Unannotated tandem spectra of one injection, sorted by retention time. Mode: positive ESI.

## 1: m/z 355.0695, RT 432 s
strong (>30%): 91.0580 285.0099 308.8996 355.0698
medium (5-30%): 75.0271 76.9162 114.0741 162.0509 227.1244 268.9800 290.8903 298.9645 331.9174

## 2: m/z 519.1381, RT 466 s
strong (>30%): 299.0617
medium (5-30%): 91.0579 149.0450 167.0555 225.0435 239.0951 281.0507 283.0302 344.9768 359.0287 415.0372
weak (<5%): 221.0839 223.0637 266.9988

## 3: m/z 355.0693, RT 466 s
strong (>30%): 91.0580 268.9785 285.0097 355.0700
medium (5-30%): 114.0735 303.0192 308.9006
weak (<5%): 75.0267 82.9451 208.1069 266.9991 290.8896 296.2819 299.3080

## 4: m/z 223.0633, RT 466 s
strong (>30%): 112.9670 140.9614 158.9725 223.0638
medium (5-30%): 82.9131 96.9724 128.9063 179.8267

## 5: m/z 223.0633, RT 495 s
strong (>30%): 223.0638
medium (5-30%): 92.9348 97.1305 112.9671

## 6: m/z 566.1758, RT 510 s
strong (>30%): 90.9772 158.9643 226.9513
medium (5-30%): 223.0631 226.9733 294.9411 299.0607 362.9255
weak (<5%): 126.1056 473.9717

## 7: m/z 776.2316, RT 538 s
strong (>30%): 91.0580 223.0637 285.0098 299.0617 355.0699 359.0286 371.1013
medium (5-30%): 149.0449 167.0556 225.0431 268.9783 281.0511 297.0827 429.0887

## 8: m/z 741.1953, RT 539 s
strong (>30%): 91.0579 167.0555 299.0618 359.0284
medium (5-30%): 149.0451 221.0843 225.0435 239.0947 281.0511 283.0305 285.0093 344.9762 355.0699 415.0379

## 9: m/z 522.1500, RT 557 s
strong (>30%): 299.0617
medium (5-30%): 91.0579 149.0450 167.0555 239.0951 281.0511 283.0307 344.9766 359.0285 415.0369
weak (<5%): 221.0839 503.1071

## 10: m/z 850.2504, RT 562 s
strong (>30%): 91.0579 285.0097 299.0617 355.0699 359.0284
medium (5-30%): 149.0452 167.0556 223.0636 225.0429 239.0953 268.9785 281.0505 371.1009 429.0885

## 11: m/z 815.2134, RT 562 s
strong (>30%): 91.0580 167.0556 239.0948 285.0098 299.0621 355.0703
medium (5-30%): 149.0451 221.0845 225.0428 268.9784 281.0511 344.9762 359.0274 415.0374

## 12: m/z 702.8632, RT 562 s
strong (>30%): 90.9772 158.9641 226.9514
medium (5-30%): 294.9389 362.9262 430.9130
weak (<5%): 192.2121 623.0773 634.4402

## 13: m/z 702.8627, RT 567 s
strong (>30%): 90.9772 158.9642 226.9514
medium (5-30%): 362.9260 430.9137
weak (<5%): 294.9387 634.4389

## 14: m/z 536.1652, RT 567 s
strong (>30%): 299.0615
medium (5-30%): 91.0579 149.0449 167.0554 223.0636 239.0948 281.0508 283.0303 344.9763 359.0283 415.0366
weak (<5%): 221.0843 225.0429 503.1074

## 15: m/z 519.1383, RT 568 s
strong (>30%): 167.0555 299.0616
medium (5-30%): 91.0579 149.0450 225.0429 239.0949 281.0509 283.0304 344.9765 359.0287 415.0363
weak (<5%): 221.0841 223.0635 227.0227

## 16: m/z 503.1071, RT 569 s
strong (>30%): 149.0449 167.0555 299.0616
medium (5-30%): 91.0578 221.0841 239.0943 281.0509 283.0302 344.9762 359.0282 415.0359
weak (<5%): 114.0735

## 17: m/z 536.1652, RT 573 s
strong (>30%): 299.0616
medium (5-30%): 91.0579 149.0449 167.0555 239.0949 281.0510 283.0304 344.9763 359.0285 415.0368
weak (<5%): 221.0843 223.0637 225.0428 503.1067

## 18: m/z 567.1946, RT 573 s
strong (>30%): 90.9772 158.9641 226.9515
medium (5-30%): 362.9252
weak (<5%): 294.9375

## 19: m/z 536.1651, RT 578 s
strong (>30%): 299.0616
medium (5-30%): 91.0579 149.0450 167.0554 221.0846 239.0949 281.0512 283.0304 344.9762 359.0284 415.0365
weak (<5%): 223.0635 225.0429 503.1107

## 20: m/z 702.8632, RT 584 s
strong (>30%): 90.9772 158.9642 226.9515
medium (5-30%): 362.9261 430.9138
weak (<5%): 294.9396 434.2901 634.4388

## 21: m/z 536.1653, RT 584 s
strong (>30%): 299.0617
medium (5-30%): 91.0580 149.0452 167.0555 225.0433 239.0942 281.0516 283.0307 344.9762 359.0299 415.0369
weak (<5%): 221.0844 223.0633 503.1046

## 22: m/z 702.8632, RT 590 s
strong (>30%): 90.9772 158.9640 226.9514
medium (5-30%): 362.9259
weak (<5%): 294.9396 430.9156 634.4415

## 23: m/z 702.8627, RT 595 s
strong (>30%): 90.9772 158.9642 226.9515
medium (5-30%): 362.9268 430.9127
weak (<5%): 294.9393 634.4427 635.4493

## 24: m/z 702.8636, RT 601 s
strong (>30%): 90.9772 158.9642 226.9515
medium (5-30%): 294.9382 362.9268
weak (<5%): 430.9141

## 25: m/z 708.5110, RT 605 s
strong (>30%): 439.2033 495.2662 551.3299 607.3902 663.4539
medium (5-30%): 327.0800 383.1414
weak (<5%): 108.9831 547.2327

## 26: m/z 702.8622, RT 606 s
strong (>30%): 90.9772 158.9641 226.9515
medium (5-30%): 294.9394 362.9263 430.9138

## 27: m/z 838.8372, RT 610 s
strong (>30%): 90.9772 158.9641 226.9514
medium (5-30%): 362.9258 430.9142
weak (<5%): 114.8499 272.0764 294.9398 301.0463

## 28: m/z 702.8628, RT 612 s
strong (>30%): 90.9772 158.9641 226.9515
medium (5-30%): 362.9260 430.9130
weak (<5%): 294.9409

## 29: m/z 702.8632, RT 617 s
strong (>30%): 90.9771 158.9642 226.9514
medium (5-30%): 294.9391 362.9269
weak (<5%): 430.9132

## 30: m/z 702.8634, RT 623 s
strong (>30%): 90.9772 158.9641 226.9515
medium (5-30%): 362.9266
weak (<5%): 294.9412 430.9167

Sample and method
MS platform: Q Exactive
Run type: blank
Method: C18 reverse phase, ESI positive, Q Exactive, microflow
Study: 09182020 Mouse diet study microflow
